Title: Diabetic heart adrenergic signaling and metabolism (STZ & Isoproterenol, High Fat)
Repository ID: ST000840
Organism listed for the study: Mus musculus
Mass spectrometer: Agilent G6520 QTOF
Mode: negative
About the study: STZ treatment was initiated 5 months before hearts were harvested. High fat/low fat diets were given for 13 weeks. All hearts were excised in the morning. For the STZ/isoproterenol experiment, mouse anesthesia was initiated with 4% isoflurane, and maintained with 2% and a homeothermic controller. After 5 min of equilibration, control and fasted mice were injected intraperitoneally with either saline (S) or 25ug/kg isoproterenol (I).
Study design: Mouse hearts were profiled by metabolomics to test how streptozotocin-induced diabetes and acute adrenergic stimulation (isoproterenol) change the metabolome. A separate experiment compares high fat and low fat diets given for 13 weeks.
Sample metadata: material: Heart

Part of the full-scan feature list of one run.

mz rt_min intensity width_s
458.198 14.06 8.4e2 11
514.266 14.06 7.0e2 7
289.893 14.08 1.2e3 52
486.232 14.08 9.2e2 10
418.212 14.08 8.0e2 8
414.231 14.08 6.4e2 94
365.208 14.10 8.5e2 8
192.057 14.10 8.1e2 45
294.874 14.10 7.2e2 15
579.302 14.10 6.8e2 29
527.256 14.10 6.7e2 7
415.152 14.11 8.0e2 32
317.076 14.13 9.4e2 13
377.164 14.13 6.5e2 19
432.241 14.15 1.2e3 31
389.103 14.15 8.8e2 29
474.239 14.15 8.4e2 11
565.287 14.15 7.2e2 39
331.082 14.16 1.1e3 17
252.996 14.16 9.2e2 8
499.254 14.16 9.1e2 49
256.944 14.16 8.1e2 23
465.113 14.16 6.8e2 7
402.981 14.18 8.0e2 61
196.982 14.20 9.3e2 22
212.914 14.20 6.6e2 19
326.013 14.21 9.9e2 10
445.243 14.21 8.9e2 6
591.302 14.23 8.3e2 35
519.256 14.23 7.3e2 8
545.261 14.23 6.3e2 18
116.920 14.23 6.3e2 13
980.244 14.25 8.3e2 10
675.327 14.25 7.5e2 11
406.223 14.25 7.2e2 10
1121.976 14.25 6.7e2 79
156.934 14.26 1.1e3 38
460.207 14.26 9.1e2 13
532.290 14.26 7.9e2 26
938.956 14.26 7.2e2 33
